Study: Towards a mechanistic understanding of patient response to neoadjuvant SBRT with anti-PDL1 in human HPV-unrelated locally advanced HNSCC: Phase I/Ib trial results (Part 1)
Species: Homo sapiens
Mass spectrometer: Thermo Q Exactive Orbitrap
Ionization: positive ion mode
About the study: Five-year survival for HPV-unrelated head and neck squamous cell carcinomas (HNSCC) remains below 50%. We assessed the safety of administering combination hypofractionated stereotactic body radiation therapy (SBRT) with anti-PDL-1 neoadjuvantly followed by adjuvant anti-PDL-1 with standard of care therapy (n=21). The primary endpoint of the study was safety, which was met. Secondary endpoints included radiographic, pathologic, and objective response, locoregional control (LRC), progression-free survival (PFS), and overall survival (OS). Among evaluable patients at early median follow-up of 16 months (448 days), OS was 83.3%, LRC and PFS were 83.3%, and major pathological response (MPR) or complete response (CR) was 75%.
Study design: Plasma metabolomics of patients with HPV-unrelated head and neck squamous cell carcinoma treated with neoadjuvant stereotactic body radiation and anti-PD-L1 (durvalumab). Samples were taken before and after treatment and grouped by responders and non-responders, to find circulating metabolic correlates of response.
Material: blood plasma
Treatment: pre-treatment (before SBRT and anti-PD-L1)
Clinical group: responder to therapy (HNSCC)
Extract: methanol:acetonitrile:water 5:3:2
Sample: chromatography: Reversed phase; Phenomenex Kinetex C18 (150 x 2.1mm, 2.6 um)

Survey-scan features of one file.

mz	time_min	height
208.039	1.63	3.9e4
135.117	1.63	3.7e4
141.983	1.63	3.6e4
682.750	1.63	3.5e4
235.071	1.63	3.4e4
292.912	1.63	3.3e4
184.097	1.63	3.2e4
331.284	1.63	3.1e4
197.117	1.63	2.8e4
174.128	1.63	2.7e4
141.051	1.63	2.6e4
101.079	1.63	2.5e4
176.972	1.63	1.3e5
315.093	1.63	8.2e4
173.117	1.63	4.5e4
167.977	1.64	3.2e4
215.164	1.64	2.7e4
121.040	1.64	3.1e4
107.086	1.64	2.6e4
140.070	1.66	6.4e4
164.070	1.66	3.6e4
130.159	1.66	3.3e4
88.113	1.66	2.3e4
355.069	1.66	1.9e5
186.956	1.66	1.4e5
280.162	1.66	6.1e4
391.108	1.66	5.8e4
170.045	1.66	5.0e4
168.123	1.66	4.2e4
128.062	1.66	3.3e4
227.164	1.66	3.1e4
201.148	1.66	3.0e4
107.071	1.66	2.7e4
392.394	1.66	2.7e4
194.117	1.67	1.2e5
714.701	1.67	6.6e4
127.112	1.67	5.1e4
112.087	1.67	3.9e4
188.128	1.67	3.6e4
97.065	1.67	3.3e4
